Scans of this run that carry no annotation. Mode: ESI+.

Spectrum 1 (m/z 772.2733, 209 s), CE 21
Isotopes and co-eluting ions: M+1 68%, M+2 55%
ms2 = [(772.271, 0.47), (439.253, 0.21), (340.094, 0.16), (326.756, 0.19), (221.206, 0.18), (203.086, 1.00), (180.860, 0.17), (102.101, 0.22)]

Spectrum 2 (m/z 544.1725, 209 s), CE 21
ms2 = [(425.772, 1.00), (228.251, 0.77), (137.998, 0.99), (80.092, 0.79), (73.031, 0.80)]

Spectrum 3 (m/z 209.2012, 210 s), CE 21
ms2 = [(209.201, 1.00), (202.067, 0.02), (167.034, 0.02), (149.024, 0.05), (135.117, 0.03), (111.989, 0.02), (94.019, 0.02), (88.981, 0.02)]

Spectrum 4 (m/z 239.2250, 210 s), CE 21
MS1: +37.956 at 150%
ms2 = [(202.078, 0.96), (183.125, 0.14), (128.037, 0.14), (102.128, 1.00), (61.917, 0.14), (54.913, 0.13), (50.929, 0.12)]

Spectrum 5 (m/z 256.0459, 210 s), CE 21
ms2 = [(256.046, 1.00), (194.010, 0.54)]

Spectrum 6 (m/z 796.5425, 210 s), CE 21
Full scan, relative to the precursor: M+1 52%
ms2 = [(796.545, 1.00), (641.883, 0.20), (450.863, 0.18), (437.221, 0.18), (392.169, 0.20), (313.696, 0.18), (199.004, 0.18), (180.149, 0.24), (86.092, 0.17)]

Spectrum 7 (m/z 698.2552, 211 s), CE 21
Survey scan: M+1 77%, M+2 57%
ms2 = [(698.253, 1.00), (431.693, 0.13), (369.122, 0.21), (324.685, 0.13), (295.103, 0.35), (239.096, 0.25), (225.043, 0.22), (221.085, 0.27), (203.081, 0.19), (202.077, 0.72), (200.959, 0.13), (161.071, 0.12), (159.814, 0.14), (109.848, 0.16), (101.999, 0.12)]

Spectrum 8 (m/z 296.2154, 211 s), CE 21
ms2 = [(296.215, 1.00), (281.052, 0.06), (258.150, 0.06), (207.185, 0.49), (202.078, 0.47), (192.783, 0.06), (125.107, 0.26), (90.976, 0.09), (87.978, 0.06), (84.082, 0.05), (71.972, 0.05)]

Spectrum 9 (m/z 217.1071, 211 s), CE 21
ms2 = [(217.106, 1.00), (203.087, 0.14), (203.003, 0.09), (173.081, 0.23), (155.070, 0.19), (107.890, 0.06), (80.948, 0.07)]

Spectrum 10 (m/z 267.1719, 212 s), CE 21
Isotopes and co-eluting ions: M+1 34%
ms2 = [(267.173, 0.28), (202.078, 1.00), (191.042, 0.13), (147.011, 0.15), (98.984, 0.72)]

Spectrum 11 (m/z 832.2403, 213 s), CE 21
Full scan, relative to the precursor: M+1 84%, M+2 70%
ms2 = [(832.241, 1.00), (503.108, 0.10), (429.088, 0.06), (399.883, 0.05), (359.030, 0.06), (355.070, 0.60), (310.020, 0.05), (299.062, 0.18), (285.011, 0.06), (281.841, 0.05), (281.052, 0.10), (240.980, 0.06), (239.096, 0.13), (225.043, 0.07), (221.085, 0.14), (183.170, 0.05), (150.156, 0.04), (149.991, 0.04), (149.045, 0.05), (126.130, 0.05)]

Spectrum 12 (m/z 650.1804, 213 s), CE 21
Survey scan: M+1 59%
ms2 = [(483.441, 1.00), (456.885, 0.89), (452.980, 0.84), (270.020, 0.88), (263.166, 1.00), (115.879, 0.75), (83.917, 0.80)]

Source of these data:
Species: Homo sapiens; human cytomegalovirus
MS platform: Thermo Orbitrap Exploris 240
Sample: dose: 100 ug/mL; material: cultured primary fibroblast cells; method: positive mode, reversed phase C18; time: 72 hours post infection; strain: primary human foreskin fibroblasts (HFF); treatment: HCMV infection with phosphonoacetic acid
Title: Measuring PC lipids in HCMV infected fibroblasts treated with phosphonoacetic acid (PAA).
